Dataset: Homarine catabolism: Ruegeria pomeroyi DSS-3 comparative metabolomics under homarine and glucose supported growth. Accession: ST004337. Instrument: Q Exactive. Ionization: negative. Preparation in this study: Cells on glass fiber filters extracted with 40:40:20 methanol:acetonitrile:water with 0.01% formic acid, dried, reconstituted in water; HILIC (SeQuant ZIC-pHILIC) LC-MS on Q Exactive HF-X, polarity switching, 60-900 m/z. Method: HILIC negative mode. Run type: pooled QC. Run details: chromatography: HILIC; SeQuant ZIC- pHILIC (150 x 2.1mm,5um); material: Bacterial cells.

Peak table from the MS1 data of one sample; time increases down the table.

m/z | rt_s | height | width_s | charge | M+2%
115.0138 | 5 | 4.0e5 | 8 | - | -
153.0295 | 5 | 3.7e5 | 7 | - | -
115.0389 | 5 | 3.6e5 | 5 | - | -
126.0185 | 5 | 3.1e5 | 7 | - | -
115.9196 | 5 | 2.7e5 | 5 | - | -
154.0615 | 5 | 2.7e5 | 9 | - | -
101.0344 | 5 | 2.6e5 | 5 | - | -
96.0555 | 5 | 2.5e5 | 5 | - | -
112.0141 | 5 | 2.3e5 | 10 | - | -
99.0552 | 5 | 2.1e5 | 5 | - | -
124.0147 | 5 | 2.0e5 | 5 | - | -
129.0547 | 5 | 1.8e5 | 6 | - | -
89.0232 | 5 | 1.8e5 | 5 | - | -
115.0026 | 5 | 1.5e5 | 9 | - | -
143.0705 | 5 | 1.3e5 | 7 | - | -
71.0239 | 5 | 9.9e4 | 7 | - | -
148.0148 | 5 | 8.6e4 | 5 | - | -
198.0225 | 5 | 6.3e4 | 6 | - | -
124.0869 | 7 | 5.7e4 | 21 | - | -
281.2486 | 8 | 3.9e5 | 4 | - | -
297.2434 | 8 | 1.9e5 | 6 | - | -
299.2592 | 8 | 1.5e5 | 4 | - | -
61.0147 | 8 | 6.1e4 | 13 | - | -
227.2014 | 9 | 1.5e5 | 21 | - | -
248.0798 | 9 | 8.2e4 | 7 | - | -
102.0548 | 10 | 1.4e5 | 20 | - | -
157.0511 | 11 | 2.2e5 | 8 | - | -
174.0777 | 11 | 5.6e4 | 12 | - | -
158.0715 | 11 | 4.7e4 | 4 | - | -
95.9749 | 11 | 4.0e4 | 4 | - | -
120.0556 | 12 | 3.7e5 | 8 | - | -
133.0509 | 12 | 3.1e5 | 9 | - | -
147.0667 | 12 | 2.4e5 | 9 | - | -
171.0669 | 12 | 2.2e5 | 7 | - | -
173.0824 | 12 | 1.4e5 | 7 | - | -
146.0714 | 12 | 1.2e5 | 8 | - | -
162.0777 | 12 | 1.1e5 | 10 | - | -
190.0728 | 12 | 6.7e4 | 11 | - | -
183.0669 | 12 | 6.5e4 | 8 | - | -
185.0824 | 12 | 6.4e4 | 11 | - | -
225.0890 | 12 | 6.3e4 | 7 | - | -
164.0821 | 12 | 5.6e4 | 31 | - | -
107.0368 | 12 | 5.6e4 | 8 | - | -
210.0782 | 12 | 5.4e4 | 30 | - | -
149.0824 | 12 | 4.0e4 | 7 | - | -
206.1626 | 12 | 3.9e4 | 20 | - | -
186.0778 | 13 | 2.3e5 | 6 | - | -
191.0933 | 13 | 5.5e4 | 10 | - | -
184.0623 | 13 | 5.3e4 | 9 | - | -
156.0558 | 13 | 5.0e4 | 8 | - | -
115.0290 | 13 | 3.7e4 | 9 | - | -
63.9995 | 16 | 4.3e4 | 10 | - | -
79.0290 | 16 | 4.3e4 | 12 | - | -
61.0164 | 20 | 2.2e5 | 10 | - | -
250.1448 | 20 | 6.4e4 | 82 | - | -
238.1276 | 20 | 5.4e4 | 65 | - | -
227.0849 | 20 | 4.1e4 | 6 | - | -
171.1019 | 20 | 4.0e4 | 26 | - | -
157.0113 | 21 | 4.0e4 | 29 | - | -
116.9334 | 21 | 3.9e4 | 9 | - | -
184.0621 | 22 | 6.3e4 | 11 | - | -
61.0168 | 25 | 2.9e5 | 7 | - | -
204.0886 | 26 | 4.7e4 | 8 | - | -
201.0774 | 26 | 4.3e4 | 10 | - | -
135.0302 | 26 | 4.1e4 | 13 | - | -
227.0774 | 26 | 3.8e4 | 5 | - | -
183.0670 | 26 | 3.8e4 | 11 | - | -
117.0910 | 27 | 6.2e4 | 71 | - | -
93.0082 | 28 | 1.3e5 | 12 | - | -
90.0085 | 28 | 1.2e5 | 9 | - | -
149.0459 | 28 | 1.1e5 | 8 | - | -
134.0714 | 28 | 1.1e5 | 6 | - | -
198.0780 | 28 | 8.8e4 | 14 | - | -
174.0778 | 28 | 7.9e4 | 14 | - | -
188.0927 | 28 | 6.4e4 | 33 | - | -
109.0508 | 28 | 5.4e4 | 12 | - | -
148.0618 | 28 | 5.3e4 | 14 | - | -
120.0192 | 28 | 5.0e4 | 4 | - | -
151.0616 | 28 | 4.7e4 | 28 | - | -
150.0299 | 28 | 4.1e4 | 39 | - | -
107.0432 | 29 | 3.3e5 | 7 | - | -
157.0511 | 29 | 2.1e5 | 15 | - | -
159.0668 | 29 | 2.1e5 | 10 | - | -
186.0778 | 29 | 1.7e5 | 16 | - | -
175.0617 | 29 | 1.3e5 | 6 | - | -
172.0620 | 29 | 1.2e5 | 12 | - | -
135.0666 | 29 | 1.2e5 | 20 | - | -
146.0715 | 29 | 1.0e5 | 14 | - | -
89.0133 | 29 | 8.1e4 | 9 | - | -
160.0620 | 29 | 6.2e4 | 34 | - | -
216.0886 | 29 | 5.9e4 | 7 | - | -
158.0463 | 29 | 5.4e4 | 17 | - | -
228.0887 | 29 | 5.3e4 | 6 | - | -
68.0241 | 29 | 4.4e4 | 10 | - | -
146.9651 | 31 | 5.5e4 | 45 | - | -
123.9010 | 31 | 4.0e4 | 10 | - | -
170.9960 | 31 | 4.8e4 | 17 | - | -
94.0398 | 32 | 4.1e4 | 12 | - | -
214.0815 | 33 | 1.3e5 | 6 | - | -
336.3273 | 33 | 1.2e5 | 127 | - | -
227.0666 | 33 | 4.0e4 | 7 | - | -
100.9449 | 34 | 1.7e5 | 31 | - | -
135.9700 | 35 | 4.0e4 | 7 | - | -
61.0046 | 38 | 4.4e4 | 30 | - | -
164.0344 | 39 | 4.1e4 | 9 | - | -
140.0455 | 41 | 6.1e4 | 21 | - | -
108.0385 | 41 | 5.0e4 | 14 | - | -
115.0502 | 41 | 5.0e4 | 7 | - | -
292.1919 | 43 | 8.2e4 | 42 | - | -
92.0323 | 43 | 4.0e4 | 14 | - | -
148.1122 | 43 | 3.7e4 | 12 | - | -
102.0548 | 44 | 1.2e5 | 29 | - | -
206.0465 | 44 | 5.4e4 | 35 | - | -
130.0400 | 45 | 3.0e5 | 21 | - | -
131.0353 | 45 | 2.5e5 | 10 | - | -
133.0397 | 45 | 7.3e4 | 23 | - | -
184.0622 | 45 | 7.1e4 | 6 | - | -
174.0777 | 45 | 7.0e4 | 12 | - | -
225.0892 | 45 | 6.7e4 | 8 | - | -
183.0669 | 45 | 6.0e4 | 15 | - | -
122.9665 | 45 | 4.9e4 | 46 | - | -
474.2853 | 45 | 4.4e4 | 7 | - | -
95.0603 | 45 | 4.3e4 | 11 | - | -
100.9449 | 48 | 1.9e5 | 90 | - | -
339.2000 | 48 | 4.5e4 | 12 | - | -
135.0303 | 48 | 4.3e4 | 14 | - | -
185.0823 | 49 | 5.2e4 | 21 | - | -
61.0256 | 50 | 4.5e4 | 20 | - | -
123.0666 | 51 | 9.5e4 | 8 | - | -
84.0191 | 51 | 7.8e4 | 34 | - | -
158.0714 | 51 | 5.0e4 | 7 | - | -
148.0619 | 51 | 4.9e4 | 14 | - | -
201.0889 | 51 | 4.4e4 | 11 | - | -
134.0587 | 51 | 4.3e4 | 12 | - | -
204.0887 | 51 | 4.2e4 | 10 | - | -
158.0464 | 51 | 4.0e4 | 9 | - | -
76.9868 | 52 | 6.1e4 | 8 | - | -
157.0113 | 52 | 4.7e4 | 22 | - | -
214.0814 | 54 | 1.1e5 | 14 | - | -
325.1843 | 54 | 5.4e4 | 23 | - | -
258.9212 | 54 | 4.0e4 | 21 | - | -
82.9597 | 54 | 3.8e4 | 15 | - | -
194.9393 | 56 | 6.7e4 | 7 | - | -
227.0413 | 58 | 4.4e4 | 5 | - | -
102.0549 | 60 | 1.1e5 | 32 | - | -
101.0344 | 60 | 3.7e4 | 28 | - | -
173.9567 | 61 | 6.6e4 | 30 | - | -
206.1626 | 64 | 3.9e4 | 19 | - | -
61.0168 | 64 | 2.3e5 | 5 | - | -
61.0007 | 64 | 2.1e5 | 60 | - | -
235.1212 | 64 | 1.7e5 | 132 | - | -
61.0262 | 64 | 5.0e4 | 22 | - | -
339.1997 | 64 | 3.8e4 | 17 | - | -
473.2824 | 65 | 1.1e5 | 41 | - | -
221.1543 | 65 | 1.0e5 | 52 | - | -
232.9244 | 65 | 5.8e4 | 18 | - | -
337.3308 | 65 | 3.9e4 | 13 | - | -
99.9246 | 66 | 4.1e4 | 10 | - | -
158.0716 | 68 | 4.6e4 | 18 | - | -
170.9960 | 68 | 4.1e4 | 31 | - | -
61.0030 | 68 | 8.1e4 | 9 | - | -
235.9533 | 68 | 6.4e4 | 57 | - | -
672.4877 | 68 | 5.5e4 | 6 | - | -
773.5328 | 69 | 8.0e4 | 8 | - | -
686.5031 | 69 | 6.1e4 | 4 | - | -
136.0506 | 72 | 3.2e5 | 5 | - | -
148.0507 | 72 | 3.0e5 | 5 | - | -
171.0668 | 72 | 2.6e5 | 9 | - | -
138.0663 | 72 | 1.7e5 | 5 | - | -
111.0552 | 72 | 1.7e5 | 9 | - | -
96.0555 | 72 | 1.6e5 | 6 | - | -
162.0665 | 72 | 1.5e5 | 8 | - | -
108.0555 | 72 | 1.5e5 | 5 | - | -
149.0460 | 72 | 1.3e5 | 5 | - | -
121.0396 | 72 | 1.1e5 | 4 | - | -
160.0619 | 72 | 9.3e4 | 9 | - | -
200.0936 | 72 | 8.6e4 | 23 | - | -
135.0553 | 72 | 7.5e4 | 6 | - | -
174.0777 | 72 | 7.3e4 | 8 | - | -
140.0455 | 72 | 7.0e4 | 8 | - | -
123.0665 | 72 | 6.9e4 | 19 | - | -
191.0932 | 72 | 6.3e4 | 12 | - | -
119.0239 | 72 | 6.1e4 | 20 | - | -
429.0729 | 72 | 5.7e4 | 10 | - | -
479.0697 | 72 | 5.6e4 | 13 | - | -
108.0385 | 72 | 5.4e4 | 12 | - | -
135.0302 | 72 | 5.3e4 | 23 | - | -
201.0773 | 72 | 5.2e4 | 14 | - | -
134.0587 | 72 | 4.9e4 | 11 | - | -
163.0617 | 73 | 3.0e5 | 5 | - | -
66.0085 | 73 | 2.6e5 | 6 | - | -
124.0505 | 73 | 2.6e5 | 5 | - | -
122.0348 | 73 | 2.5e5 | 5 | - | -
175.0618 | 73 | 1.8e5 | 8 | - | -
135.0666 | 73 | 1.8e5 | 5 | - | -
108.0191 | 73 | 1.4e5 | 5 | - | -
162.0776 | 73 | 1.3e5 | 11 | - | -
134.0714 | 73 | 1.2e5 | 5 | - | -
67.0289 | 73 | 1.2e5 | 9 | - | -
84.0191 | 73 | 8.4e4 | 11 | - | -
202.0729 | 73 | 8.2e4 | 5 | - | -
104.0242 | 73 | 8.1e4 | 7 | - | -
152.0457 | 73 | 7.6e4 | 6 | - | -
164.0456 | 73 | 7.4e4 | 24 | - | -
151.0616 | 73 | 5.9e4 | 11 | - | -
216.0886 | 73 | 5.9e4 | 31 | - | -
859.3806 | 73 | 5.7e4 | 6 | - | -
61.0263 | 73 | 5.6e4 | 25 | - | -
148.0619 | 73 | 5.3e4 | 11 | - | -
203.0933 | 73 | 5.2e4 | 11 | - | -
683.2768 | 73 | 4.9e4 | 15 | - | -
115.0502 | 73 | 4.8e4 | 26 | - | -
112.0504 | 73 | 4.7e4 | 22 | - | -
139.0503 | 73 | 4.7e4 | 35 | - | -
112.0392 | 73 | 4.2e4 | 11 | - | -
426.9677 | 74 | 1.6e5 | 10 | - | -
481.0347 | 74 | 9.6e4 | 11 | - | -
415.0572 | 74 | 7.7e4 | 9 | - | -
465.0399 | 74 | 6.9e4 | 12 | - | -
134.8936 | 74 | 4.8e4 | 23 | - | -
265.1480 | 75 | 2.2e5 | 12 | 1 | -
597.4218 | 75 | 4.9e4 | 12 | - | -
445.0337 | 75 | 3.9e4 | 8 | - | -
239.0597 | 75 | 3.9e4 | 11 | - | -
401.0273 | 76 | 1.4e5 | 10 | - | -
165.0403 | 76 | 5.8e4 | 13 | - | -
110.0236 | 76 | 4.0e4 | 26 | - | -
379.0764 | 76 | 3.9e4 | 8 | - | -
611.2554 | 77 | 2.6e5 | 16 | 1 | -
315.0639 | 77 | 1.6e5 | 8 | - | -
365.0603 | 77 | 1.5e5 | 10 | - | -
539.3796 | 77 | 5.6e4 | 10 | - | -
381.0214 | 77 | 4.2e4 | 6 | - | -
351.0449 | 78 | 4.0e5 | 9 | 1 | -
567.2293 | 78 | 3.6e5 | 16 | 1 | -
66.0085 | 78 | 2.3e5 | 5 | - | -
417.0224 | 78 | 1.6e5 | 9 | - | -
93.0082 | 78 | 1.6e5 | 4 | - | -
248.0799 | 78 | 1.4e5 | 15 | - | -
90.0085 | 78 | 1.4e5 | 8 | - | -
76.9868 | 78 | 1.0e5 | 6 | - | -
94.0035 | 78 | 5.1e4 | 13 | - | -
381.0554 | 78 | 3.9e4 | 9 | - | -
301.0480 | 79 | 2.9e5 | 8 | 1 | -
337.0151 | 79 | 1.1e5 | 7 | - | -
84.0272 | 79 | 5.4e4 | 34 | - | -
293.1759 | 80 | 2.6e5 | 14 | - | -
287.0324 | 80 | 1.7e5 | 5 | - | -
168.9886 | 80 | 6.6e4 | 5 | - | -
239.0672 | 80 | 5.4e4 | 9 | - | -
567.2661 | 80 | 3.8e4 | 11 | - | -
197.1542 | 80 | 4.8e4 | 10 | - | -
212.9788 | 80 | 4.3e4 | 4 | - | -
251.0509 | 80 | 4.0e4 | 4 | - | -
237.0352 | 81 | 1.9e5 | 6 | - | -
353.0101 | 81 | 1.7e5 | 9 | - | -
329.1394 | 81 | 4.2e4 | 14 | - | -
133.0509 | 82 | 4.0e5 | 4 | - | -
134.0349 | 82 | 4.0e5 | 4 | - | -
136.0506 | 82 | 3.9e5 | 4 | - | -
131.0353 | 82 | 3.9e5 | 4 | - | -
118.0399 | 82 | 3.3e5 | 4 | - | -
150.0663 | 82 | 3.1e5 | 8 | - | -
157.0510 | 82 | 3.1e5 | 4 | - | -
147.0667 | 82 | 3.0e5 | 4 | - | -
159.0667 | 82 | 2.8e5 | 4 | - | -
186.0778 | 82 | 2.5e5 | 4 | - | -
122.0348 | 82 | 2.3e5 | 4 | - | -
173.0824 | 82 | 1.8e5 | 4 | - | -
144.0557 | 82 | 1.7e5 | 4 | - | -
177.0774 | 82 | 1.7e5 | 4 | - | -
146.0715 | 82 | 1.6e5 | 4 | - | -
116.0243 | 82 | 1.5e5 | 5 | - | -
172.0621 | 82 | 1.5e5 | 15 | - | -
189.0775 | 82 | 1.4e5 | 4 | - | -
198.0779 | 82 | 1.2e5 | 21 | - | -
161.0824 | 82 | 1.2e5 | 6 | - | -
187.0619 | 82 | 1.1e5 | 9 | - | -
61.0174 | 82 | 1.0e5 | 5 | - | -
119.0603 | 82 | 9.9e4 | 18 | - | -
161.0460 | 82 | 9.7e4 | 4 | - | -
165.0773 | 82 | 9.2e4 | 8 | - | -
184.0621 | 82 | 9.1e4 | 7 | - | -
190.0729 | 82 | 8.5e4 | 5 | - | -
173.0460 | 82 | 8.0e4 | 5 | - | -
133.0397 | 82 | 7.5e4 | 25 | - | -
94.0286 | 82 | 7.2e4 | 24 | - | -
158.0463 | 82 | 6.5e4 | 15 | - | -
164.0821 | 82 | 6.3e4 | 5 | - | -
95.0602 | 82 | 5.8e4 | 4 | - | -
294.1794 | 82 | 5.6e4 | 14 | - | -
224.0562 | 82 | 5.5e4 | 9 | - | -
196.0622 | 82 | 5.1e4 | 12 | - | -
147.0302 | 82 | 4.7e4 | 13 | - | -
214.0813 | 83 | 1.1e5 | 6 | - | -
273.0027 | 83 | 9.0e4 | 7 | - | -
227.1650 | 83 | 6.9e4 | 9 | - | -
193.1076 | 83 | 5.6e4 | 13 | - | -
391.1245 | 83 | 4.7e4 | 5 | - | -
401.0877 | 84 | 1.1e5 | 12 | - | -
423.2964 | 84 | 7.5e4 | 21 | - | -
241.1443 | 84 | 7.3e4 | 14 | - | -
241.0717 | 84 | 6.8e4 | 27 | - | -
481.3380 | 84 | 5.5e4 | 24 | - | -
187.1334 | 84 | 4.9e4 | 13 | - | -
229.1442 | 84 | 4.0e4 | 5 | - | -
331.1549 | 84 | 3.8e4 | 13 | - | -
171.1382 | 85 | 1.8e5 | 10 | - | -
162.9816 | 85 | 1.2e5 | 8 | - | -
319.1034 | 85 | 7.0e4 | 7 | - | -
207.0660 | 85 | 3.7e4 | 8 | - | -
71.0126 | 86 | 7.9e4 | 32 | - | -
213.1492 | 86 | 5.1e4 | 11 | - | -
209.0944 | 86 | 4.5e4 | 7 | - | -
329.1278 | 86 | 4.1e4 | 5 | - | -
539.2339 | 86 | 4.1e4 | 13 | - | -
118.9914 | 87 | 6.1e4 | 9 | - | -
253.1444 | 87 | 5.6e4 | 11 | - | -
72.9919 | 87 | 5.4e4 | 33 | - | -
225.1129 | 87 | 4.1e4 | 9 | - | -
61.0166 | 88 | 1.8e5 | 5 | - | -
172.0621 | 88 | 1.2e5 | 5 | - | -
173.1175 | 88 | 1.1e5 | 8 | - | -
225.0890 | 88 | 8.5e4 | 28 | - | -
120.0193 | 88 | 5.3e4 | 5 | - | -
169.0509 | 88 | 4.5e4 | 8 | - | -
227.0145 | 88 | 4.2e4 | 7 | - | -
114.9340 | 88 | 4.1e4 | 14 | - | -
343.1552 | 88 | 3.8e4 | 6 | - | -
90.0085 | 89 | 1.3e5 | 5 | - | -
173.0047 | 89 | 6.2e4 | 11 | - | -
204.0886 | 89 | 5.0e4 | 5 | - | -
138.0298 | 89 | 4.8e4 | 35 | - | -
199.1335 | 89 | 3.1e5 | 10 | 1 | -
108.0192 | 89 | 1.4e5 | 6 | - | -
123.0665 | 89 | 8.1e4 | 6 | - | -
98.0348 | 89 | 6.7e4 | 7 | - | -
183.0669 | 89 | 4.9e4 | 27 | - | -
94.0399 | 89 | 4.5e4 | 5 | - | -
230.1046 | 89 | 3.7e4 | 9 | - | -
61.0167 | 91 | 1.4e5 | 5 | - | -
271.0854 | 91 | 5.0e4 | 10 | - | -
363.2390 | 91 | 5.0e4 | 21 | - | -
215.1649 | 91 | 4.6e4 | 8 | - | -
319.1398 | 92 | 2.4e5 | 7 | - | -
365.2544 | 92 | 9.3e4 | 17 | - | -
305.1971 | 92 | 5.6e4 | 12 | - | -
221.0813 | 92 | 5.4e4 | 16 | - | -
159.1018 | 92 | 5.2e4 | 12 | - | -
177.0914 | 92 | 4.9e4 | 7 | - | -
126.0298 | 92 | 4.3e4 | 35 | - | -
313.1448 | 92 | 4.2e4 | 15 | - | -
288.9975 | 93 | 1.8e5 | 13 | - | -
61.0358 | 93 | 1.1e5 | 5 | - | -
78.9177 | 93 | 4.7e4 | 75 | - | -
179.0342 | 94 | 9.0e4 | 10 | - | -
173.0223 | 94 | 5.4e4 | 8 | - | -
107.0369 | 95 | 6.3e4 | 46 | - | -
283.6373 | 95 | 4.2e4 | 111 | - | -
283.6297 | 95 | 3.8e4 | 31 | - | -
185.1176 | 96 | 1.1e5 | 8 | - | -
103.0388 | 96 | 9.4e4 | 11 | - | -
61.0261 | 96 | 4.7e4 | 37 | - | -
227.0921 | 97 | 1.6e5 | 19 | - | -
61.0365 | 97 | 6.7e4 | 6 | - | -
275.1135 | 97 | 4.1e4 | 4 | - | -
135.9700 | 97 | 3.9e4 | 14 | - | -
214.0801 | 98 | 1.2e5 | 15 | - | -
197.0814 | 98 | 7.6e4 | 11 | - | -
155.0866 | 98 | 6.6e4 | 7 | - | -
123.9009 | 98 | 4.9e4 | 24 | - | -
242.1759 | 99 | 1.0e5 | 9 | - | -
159.0067 | 99 | 7.5e4 | 8 | - | -
141.0708 | 99 | 5.8e4 | 7 | - | -
201.1128 | 99 | 4.1e4 | 15 | - | -
61.0165 | 99 | 1.8e5 | 7 | - | -
113.0757 | 99 | 1.7e5 | 9 | - | -
95.0238 | 99 | 1.1e5 | 11 | - | -
165.0188 | 99 | 5.8e4 | 16 | - | -
250.1448 | 99 | 5.1e4 | 24 | - | -
174.0776 | 99 | 4.8e4 | 10 | - | -
82.9598 | 99 | 4.1e4 | 9 | - | -
123.8237 | 99 | 3.7e4 | 49 | - | -
171.1019 | 100 | 2.9e5 | 13 | - | -
131.0353 | 100 | 2.4e5 | 12 | - | -
165.0401 | 100 | 1.5e5 | 8 | - | -
90.0085 | 100 | 1.1e5 | 46 | - | -
245.0668 | 100 | 6.0e4 | 8 | - | -
118.0399 | 101 | 2.3e5 | 22 | - | -
333.1193 | 101 | 1.1e5 | 11 | - | -
145.0860 | 101 | 7.6e4 | 6 | - | -
203.0929 | 101 | 4.4e4 | 10 | - | -
164.0344 | 101 | 3.8e4 | 6 | - | -
200.0937 | 102 | 6.8e4 | 8 | - | -
273.0982 | 102 | 5.9e4 | 13 | - | -
227.0079 | 102 | 4.4e4 | 14 | - | -
61.0170 | 103 | 1.9e5 | 9 | - | -
329.1241 | 103 | 3.9e4 | 6 | - | -
207.0116 | 104 | 1.3e5 | 7 | - | -
84.0191 | 104 | 7.9e4 | 11 | - | -
